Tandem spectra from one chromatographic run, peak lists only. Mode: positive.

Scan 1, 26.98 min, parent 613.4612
Vs (60-100%)	501.4200 557.5190
S (25-60%)	445.2430
M (5-25%)	71.0300 85.0301 356.9920 358.0450 500.3510
W (0-5%)	66.9981 68.9401 83.1080 97.0490 165.0250 311.1820 333.2750 359.2610 389.2310 499.2900 500.8230 502.5041 539.1890 556.5760

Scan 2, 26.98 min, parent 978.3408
Vs (60-100%)	760.4780
M (5-25%)	146.9061 183.8891 300.2680 314.0851 405.9920 538.9011 613.6840 872.2430 876.6910 928.4820
W (0-5%)	101.0520 132.1450 132.8231 198.8770 240.9970 265.2140 362.2700 407.0351 443.6760 728.8720 774.0030

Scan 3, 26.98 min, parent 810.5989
Vs (60-100%)	184.0470
S (25-60%)	184.9990
W (0-5%)	185.9910 525.3710 628.5830

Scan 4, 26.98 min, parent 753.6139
Vs (60-100%)	184.1160
M (5-25%)	185.0110 314.3220 395.0390
W (0-5%)	125.1311

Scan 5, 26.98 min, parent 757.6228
Vs (60-100%)	184.0050
W (0-5%)	478.4420 496.4110 502.3790 575.5430

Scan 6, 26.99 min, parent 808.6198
Vs (60-100%)	184.0660
S (25-60%)	625.6200 749.5790
M (5-25%)	147.0011 603.6230
W (0-5%)	71.0991 125.0960 185.0031 465.3080

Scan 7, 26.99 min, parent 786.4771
Vs (60-100%)	183.8050
M (5-25%)	183.1780 524.4570 603.6000
W (0-5%)	95.8600 97.0530 99.9710 105.0630 185.9540 502.3990 506.4420 520.4321

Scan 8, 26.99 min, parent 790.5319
Vs (60-100%)	184.0390
S (25-60%)	185.0620 186.0800 649.5621
M (5-25%)	164.0120 187.0901 627.6430 747.5311
W (0-5%)	120.9770 125.0360 146.9630 188.0580 341.2761 463.2191 607.5021 667.4890 731.5861

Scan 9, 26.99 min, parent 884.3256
Vs (60-100%)	184.1111 284.0381 502.3050
S (25-60%)	308.0250 506.3380 533.3460 701.5560
M (5-25%)	124.9111 266.0090 268.1580 282.0121 310.0600 334.1050 447.2140 451.0660 476.6530 504.4680 512.3340 518.7631 534.2410 603.5681 824.0100

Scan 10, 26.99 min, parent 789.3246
Vs (60-100%)	184.1111
S (25-60%)	185.0110 186.0350
W (0-5%)	87.1171 125.0591 187.0591

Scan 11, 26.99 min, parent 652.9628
Vs (60-100%)	554.0101
S (25-60%)	95.0390 511.9261 526.8591
M (5-25%)	66.9510 85.0510 90.9950 93.0681 105.0201 109.0601 119.1321 131.0610 367.2891 385.9380 427.7900 469.7021 484.7951 510.9211 525.0781 581.1510 586.0040 637.3181

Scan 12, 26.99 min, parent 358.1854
Vs (60-100%)	99.0100
S (25-60%)	99.9800
M (5-25%)	54.9320 56.9720 81.1061 91.0350 95.0890 177.1631 226.9280 270.0310 341.0690 341.3920
W (0-5%)	70.9990 72.9590 82.9980 97.0380 111.0790 135.0440 226.0530 229.0651 237.9641 325.1590

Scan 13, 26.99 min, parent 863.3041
Vs (60-100%)	184.0880
M (5-25%)	185.0830 286.2520
W (0-5%)	104.0050 125.0161 242.9221 264.2150 265.1560 286.9661 478.4451 504.3871 522.5560 603.5020 817.5820

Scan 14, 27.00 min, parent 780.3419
Vs (60-100%)	184.0410
S (25-60%)	597.5010
M (5-25%)	86.0721 146.9890 575.5840 721.5900
W (0-5%)	71.0731 118.1610 125.0250 184.9260 465.3160 763.3230

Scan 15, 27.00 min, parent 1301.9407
Vs (60-100%)	685.5460
M (5-25%)	184.0380 536.2451 639.4451 662.2070 686.1060 997.2930
W (0-5%)	478.2550 522.0560 583.7320 607.7610 628.5600 685.1780 749.5280 809.4720 815.2050 992.2420 1009.0070 1074.7030 1213.2740

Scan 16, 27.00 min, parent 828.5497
Vs (60-100%)	184.0210
S (25-60%)	645.5730
M (5-25%)	86.0521 146.8970 623.5520 769.4570
W (0-5%)	71.0290 74.1000 125.0290 164.9960 184.9900 186.0381 191.2350 361.0970 387.3340 466.1711 504.3130 506.2851 572.3900 684.1350 710.1080

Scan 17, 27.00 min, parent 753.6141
Vs (60-100%)	184.0621
S (25-60%)	185.0211
M (5-25%)	186.0331 314.3231 315.2310 570.5231
W (0-5%)	86.0930 125.0030 395.0070

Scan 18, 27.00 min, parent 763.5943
Vs (60-100%)	184.0831
S (25-60%)	185.0840 186.0701
W (0-5%)	87.0750 100.1180 104.0840 125.0031 187.0890 286.2900

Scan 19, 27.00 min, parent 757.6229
Vs (60-100%)	183.9980
S (25-60%)	184.9690
W (0-5%)	125.1600

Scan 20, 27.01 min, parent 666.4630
Vs (60-100%)	497.3170 498.3210 554.3771 610.3730
S (25-60%)	496.3141 553.3560
M (5-25%)	440.2630 441.2491 442.2120 495.2491 552.4130 609.4190
W (0-5%)	184.0391 384.1241 386.1431 439.0760 498.8860 542.2860 542.6920 608.4920 611.1640 648.6381

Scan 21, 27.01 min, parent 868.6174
Vs (60-100%)	685.6200 809.5701
S (25-60%)	86.1040 184.0771
M (5-25%)	97.1210 104.1161 147.0110 267.8860 294.1780 345.3630 363.0800 502.2420 502.5630 506.4100 518.1871 590.2640 663.6201 685.1870
W (0-5%)	125.0100 600.5961 791.2750 809.1171

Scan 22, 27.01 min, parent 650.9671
Vs (60-100%)	424.6650 466.7430 551.0110
S (25-60%)	382.7400 425.0481 440.0811 467.0670 481.7870 508.8611 523.7590 583.0270
M (5-25%)	354.6530 355.0751 398.8750 439.0221 439.7650 453.7960 500.0160 509.1840 524.0940 524.7040 602.4341

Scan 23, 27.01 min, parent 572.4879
Vs (60-100%)	556.4960
S (25-60%)	81.0580 95.0620
M (5-25%)	66.9451 69.0240 70.9861 83.0100 96.0320 97.0350 108.9950 110.0550 135.0741 184.0611 230.0491 243.1120 262.0891 263.1440 336.3351 385.0700 518.4171 539.6520 556.8781

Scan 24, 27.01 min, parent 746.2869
Vs (60-100%)	184.0760
M (5-25%)	185.0450 186.0260 287.1950 606.6750 623.4871 649.5100
W (0-5%)	71.0570 81.0211 86.0640 104.0560 121.0541 124.8730 135.0670 146.9650 286.1030 601.5740 604.4880 605.6460 624.0940 627.5450

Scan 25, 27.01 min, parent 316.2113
Vs (60-100%)	139.1000 140.0731 204.0840 216.2240
S (25-60%)	56.9850 80.9650 102.0150 121.0020 122.0951 203.0100
M (5-25%)	54.9360 71.0440 93.0881 97.0610 123.1520 148.9241 159.0091 175.9640 186.1760 215.8760 227.1220 259.9690

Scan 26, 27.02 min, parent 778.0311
Vs (60-100%)	761.3300
M (5-25%)	314.3391 315.3380
W (0-5%)	184.0630 185.0150 507.9020 509.0670 760.2950

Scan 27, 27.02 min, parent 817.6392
Vs (60-100%)	184.0850
S (25-60%)	185.0461 186.1210 758.5270
M (5-25%)	86.0920 146.9470 634.5430 676.6290
W (0-5%)	80.9681 87.0430 99.1021 104.0650 125.0720 164.1280 185.8071 187.2361 612.6080 633.4490 654.1780 654.6241 757.4690 774.6160

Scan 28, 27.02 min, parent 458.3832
Vs (60-100%)	127.0620
S (25-60%)	181.0540 203.1090 308.2900
M (5-25%)	71.1000 85.0540 88.0520 109.1450 118.9580 133.1300 152.9920 185.0690 199.1010 209.1820 291.3400 315.1540 402.1530 441.2251
W (0-5%)	89.0341 165.1690 257.0070 322.8470

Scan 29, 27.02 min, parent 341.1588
Vs (60-100%)	99.0171
S (25-60%)	73.0171 91.0171
M (5-25%)	56.9290 70.9600 324.9710
W (0-5%)	67.0390 69.0780 75.0430 81.0640 83.1170 85.0880 93.0250 95.0570 97.0870 109.0350 123.0371 147.0751 187.0760 225.1560 269.0391 323.0600

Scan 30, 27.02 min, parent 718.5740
Vs (60-100%)	579.6381
S (25-60%)	184.0580
M (5-25%)	95.1000 185.1340 577.6140 578.5970
W (0-5%)	69.0491 71.0590 81.0410 83.0581 84.1011 86.0101 97.1241 109.0620 110.1470 123.0930 186.1470 266.2760

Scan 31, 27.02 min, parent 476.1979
Vs (60-100%)	142.0820
S (25-60%)	226.9590 423.3020
M (5-25%)	81.0980 88.0951 149.0201 151.1031 166.9170 202.1730 223.1681 225.0101 226.0900 238.8300 241.0470 242.0901 283.9451 298.1501 299.9951 300.9371 302.0180 372.1541 420.3100

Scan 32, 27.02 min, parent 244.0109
Vs (60-100%)	54.9771 99.0430 161.0100 162.9510
S (25-60%)	83.1070 83.9760 119.0151 133.0930 144.9040 216.9630
M (5-25%)	55.9661 56.9940 72.9020 80.9921 95.1300 111.1150 115.0381 131.0630 147.1420 171.0241 227.2020 228.2250

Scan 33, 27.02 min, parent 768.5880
Vs (60-100%)	627.4140 627.8930
M (5-25%)	361.4200 395.4820
W (0-5%)	339.7030 343.2860

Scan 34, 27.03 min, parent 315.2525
Vs (60-100%)	139.0220 203.1620
S (25-60%)	54.9310 57.0150 81.0600 91.1040 121.0841 149.0480 226.0500
M (5-25%)	55.9860 69.0000 92.0020 95.0691 97.0520 99.0870 111.1011 149.9440 167.0031 185.1090 187.0620 225.1190 227.0930

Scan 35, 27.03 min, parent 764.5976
Vs (60-100%)	102.1391 184.0701
S (25-60%)	185.0630 186.0961
M (5-25%)	85.1060 86.1040 187.0860 361.3470 387.3581 495.2860 551.3591 607.3820 623.6660
W (0-5%)	83.0920 95.1171 119.0881 125.0251 147.0101 378.3690 404.3020 663.4410 705.5260

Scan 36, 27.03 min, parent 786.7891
Vs (60-100%)	87.0750
S (25-60%)	524.4400
M (5-25%)	97.1110 99.1020 99.8510 105.8470 125.9600 185.9910 502.4240 506.4091 603.5961
W (0-5%)	72.0790 90.9690 341.2370 443.2940 447.1990 504.4060 520.4351 522.3380 522.6940

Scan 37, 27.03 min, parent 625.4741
Vs (60-100%)	514.4310 570.4670
S (25-60%)	221.0880 223.1770 224.9680 239.0590 297.1461
M (5-25%)	149.0600 166.9810 222.0710 226.1600 227.0580 240.0030 240.8760 241.1960 295.0910 299.0870 301.0240 371.2340 458.4380 513.4050 608.6191

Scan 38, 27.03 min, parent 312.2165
Vs (60-100%)	56.9691 222.2320 240.1020
S (25-60%)	73.0150 149.0880 221.0361 238.9520 249.1691
M (5-25%)	54.9041 73.9601 88.0240 91.0460 97.0520 109.0900 121.1031 151.0371 165.0980 179.0050 221.8450 224.9500 225.9610 277.2180

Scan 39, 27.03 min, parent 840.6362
Vs (60-100%)	183.9610
S (25-60%)	627.6281
M (5-25%)	86.0660 185.1630 186.0460 341.2940 782.5471
W (0-5%)	85.0800 90.9290 95.0400 104.0360 119.0000 125.0800 145.0241 267.9460 336.2130 345.2381 361.8520 628.2010 652.3911 658.4901 685.4241

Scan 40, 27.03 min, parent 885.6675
Vs (60-100%)	118.0950 702.7040
S (25-60%)	86.0600 146.8950 627.6180
M (5-25%)	81.0721 104.0621 121.0170 184.0621 283.0561 283.8481 341.3690 502.2490 503.3530 506.3581 507.1040 507.4810 542.3220 680.4911 701.4371 703.2010 826.6440

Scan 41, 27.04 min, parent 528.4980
Vs (60-100%)	102.0980
S (25-60%)	184.0740
M (5-25%)	85.0370 86.0731 104.0220 111.0000 469.1940 472.3540 510.3770
W (0-5%)	56.9690 58.9411 71.0620 99.9960 101.0520 128.9971 133.0601 147.0640 264.1070 387.2380 389.8030 493.4201 511.4401

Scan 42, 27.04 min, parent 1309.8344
Vs (60-100%)	184.0660
S (25-60%)	203.9230 236.1090
M (5-25%)	246.0770 251.8981 254.1451 264.0080 264.3130 282.1381 341.2280 504.4910 522.3741 524.3591 584.3870 602.5861 629.4301 786.4680 786.8330 788.4410 806.0040 809.6820 834.5870

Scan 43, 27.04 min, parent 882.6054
Vs (60-100%)	305.8900 605.5181
S (25-60%)	104.0890 184.0171
M (5-25%)	90.0740 267.9430 307.8600 308.3040 373.2270 385.2530 455.4010 466.0181 502.0710 505.3600 521.5210 605.8760 606.2840 626.4420 654.2211 699.4620 797.4510 814.7021

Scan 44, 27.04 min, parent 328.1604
Vs (60-100%)	221.0741 239.1550
S (25-60%)	225.0260 233.9630
M (5-25%)	57.0050 73.0730 84.9611 91.0280 95.0350 98.9280 123.0280 153.0190 154.1110 229.0900 233.0790 251.1260 251.9970
W (0-5%)	71.0451 171.0361 174.9661 227.0141 230.0280

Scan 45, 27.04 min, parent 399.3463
Vs (60-100%)	57.0091 88.0700 249.2880 277.2100
S (25-60%)	70.9820 85.0261 110.9990 129.0770 239.0531 267.0500 295.1880 356.9850
M (5-25%)	54.9660 102.1071 143.1651 151.1611 165.0530 199.2210 212.9581 220.9491 358.9420 372.9770

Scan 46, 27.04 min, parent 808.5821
Vs (60-100%)	184.0421
S (25-60%)	625.5560 749.5840
M (5-25%)	147.0300 603.6800
W (0-5%)	71.0601 125.0240 185.0330 465.3330

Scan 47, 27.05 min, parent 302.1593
Vs (60-100%)	99.0011
M (5-25%)	141.0950 213.1320
W (0-5%)	57.0140 67.0380 69.0150 81.0320 83.1070 85.1061 104.9540 107.0611 123.1140 162.1021 162.8831 202.1120 256.0130

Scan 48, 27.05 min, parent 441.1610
Vs (60-100%)	99.0851
S (25-60%)	329.1461 352.1581 385.1530
M (5-25%)	328.1260 381.3240 384.1910
W (0-5%)	54.9620 56.9390 69.0860 81.0660 83.0920 95.0501 97.0291 109.0530 121.0921 159.0180 181.1490 199.1820 247.2160 327.0930 341.4231

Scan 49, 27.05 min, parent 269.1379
Vs (60-100%)	99.0061
S (25-60%)	54.9311 100.0360
M (5-25%)	55.8900 56.9750 71.0751 158.1090
W (0-5%)	45.9310 72.0190 81.0430 88.1190 98.0580 109.0830 126.1650 149.9881 152.9910 168.1190 200.0460 228.1670

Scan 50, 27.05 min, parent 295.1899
Vs (60-100%)	225.0921
M (5-25%)	57.0601 72.9731 91.0790 226.9950
W (0-5%)	66.9410 75.0000 81.0240 82.9630 85.0130 95.0310 109.0630 123.1341 133.0210 137.0841 149.0631 165.1150 175.1090 193.0390 221.1190 228.9180 277.1880

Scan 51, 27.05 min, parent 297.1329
Vs (60-100%)	227.0040
S (25-60%)	57.0080 81.0500 91.1171 225.1151
M (5-25%)	69.0210 70.9620 73.0760 74.9821 83.0910 93.0530 95.1050 97.0441 109.1050 111.1190 121.0690 125.1481 133.0641 226.1740 229.0490 280.9521 282.9580

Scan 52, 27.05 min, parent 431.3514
Vs (60-100%)	167.1170
S (25-60%)	56.9921 95.0640 165.1131 360.9080 375.2630
M (5-25%)	73.0081 91.0300 109.0980 122.9990 132.9650 149.1510 150.9641 166.1020 177.0991 189.1470 193.0630 203.0780 207.1240 221.0370 361.3470 413.3361

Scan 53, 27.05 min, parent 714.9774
Vs (60-100%)	384.7900 426.8080 468.7810 510.9450 578.9680
S (25-60%)	399.7031 441.7791 483.7950 514.8480 542.8830 592.0831 606.0510
M (5-25%)	356.9260 398.7710 400.8340 425.9880 440.8180 482.8951 536.8400 538.0600 563.9820 564.8311

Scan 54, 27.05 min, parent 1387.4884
Vs (60-100%)	616.9510
S (25-60%)	532.6890 561.6730 573.7700 574.9031 588.9400 607.9670 615.1240 650.0391 697.7970 698.8480 705.1360 785.7361 786.1090 809.2060
M (5-25%)	491.0830 589.8360 603.6501 605.8680 647.9030 660.7911 676.7380

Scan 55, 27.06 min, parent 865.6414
Vs (60-100%)	184.0531
S (25-60%)	185.1030
M (5-25%)	86.0660 186.1001 605.5630
W (0-5%)	87.0470 104.0820 125.0621 187.0601 597.4540 635.2051 682.6280 780.4351

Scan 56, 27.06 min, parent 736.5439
Vs (60-100%)	183.9720
S (25-60%)	185.0600 551.3790
M (5-25%)	74.0881 186.1080 495.2801 607.4581 663.4111
W (0-5%)	86.0581 104.1031 124.9570 439.1460 495.7440 607.0831 663.8171 680.5220

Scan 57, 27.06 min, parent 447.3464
Vs (60-100%)	149.0031
S (25-60%)	150.0540 361.9070
M (5-25%)	56.9491 70.9650 72.9540 85.0160 90.8990 98.9541 133.1021 166.9921 168.0460 199.2021 223.1361 343.9200 360.2281 360.9471 385.3920
W (0-5%)	125.1031 142.0610 150.9020 298.2131

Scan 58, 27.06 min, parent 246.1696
Vs (60-100%)	115.0920
S (25-60%)	69.0130
M (5-25%)	55.0071 73.0070 83.0500 95.0510 96.9771 101.0991 104.8570 114.0170 115.9771 119.0691 123.0471 131.8790 140.9671 147.0381 160.0040 161.8551 169.1410 172.0510 217.9900
W (0-5%)	163.9890

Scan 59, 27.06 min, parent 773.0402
Vs (60-100%)	184.0411
M (5-25%)	184.9780 221.0010 224.9520 225.9350 239.1201 507.9920 575.9421 649.6041
W (0-5%)	86.0610 124.9361 166.9571 295.0171 296.0280 299.0811 313.0710 314.1980 423.7560 465.8741 490.0620 539.8240 712.7370

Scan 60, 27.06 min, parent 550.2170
Vs (60-100%)	497.3181
S (25-60%)	441.2310
M (5-25%)	239.0930 384.1660 384.6780 385.1241 426.8510 440.2080 496.3170
W (0-5%)	221.2091 222.1741 223.1880 226.0290 227.0541 240.0090 240.9211 300.0280 372.1000 439.0930 440.7970 468.9990 510.9570

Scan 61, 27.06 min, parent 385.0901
Vs (60-100%)	224.9971
S (25-60%)	99.0591 221.0800 239.0860 329.0840 356.7640
M (5-25%)	73.0401 91.0281 102.0920 148.9910 159.8590 167.0121 202.1941 227.0210 295.1390 299.0670 328.0660 334.8281
W (0-5%)	81.0840 123.0850 184.0971 243.9441

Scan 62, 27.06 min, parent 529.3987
Vs (60-100%)	104.0950 184.0600
M (5-25%)	86.0370 511.4580
W (0-5%)	102.1200 125.0450 258.1700 452.4380

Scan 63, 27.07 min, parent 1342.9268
Vs (60-100%)	495.3031 607.3880 608.3721 664.5311
S (25-60%)	496.2250 551.4150 552.2860 663.6230
M (5-25%)	144.9730 184.1470 383.2231 436.1940 439.1450 489.7071 506.8060 520.6100 553.0391 608.7270 636.3610 640.1530 664.8310 686.2620

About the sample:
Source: Homo sapiens
MS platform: Orbitrap Eclipse
Material: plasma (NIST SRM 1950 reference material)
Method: MS/MS in quadrupole linear ion trap
Dataset: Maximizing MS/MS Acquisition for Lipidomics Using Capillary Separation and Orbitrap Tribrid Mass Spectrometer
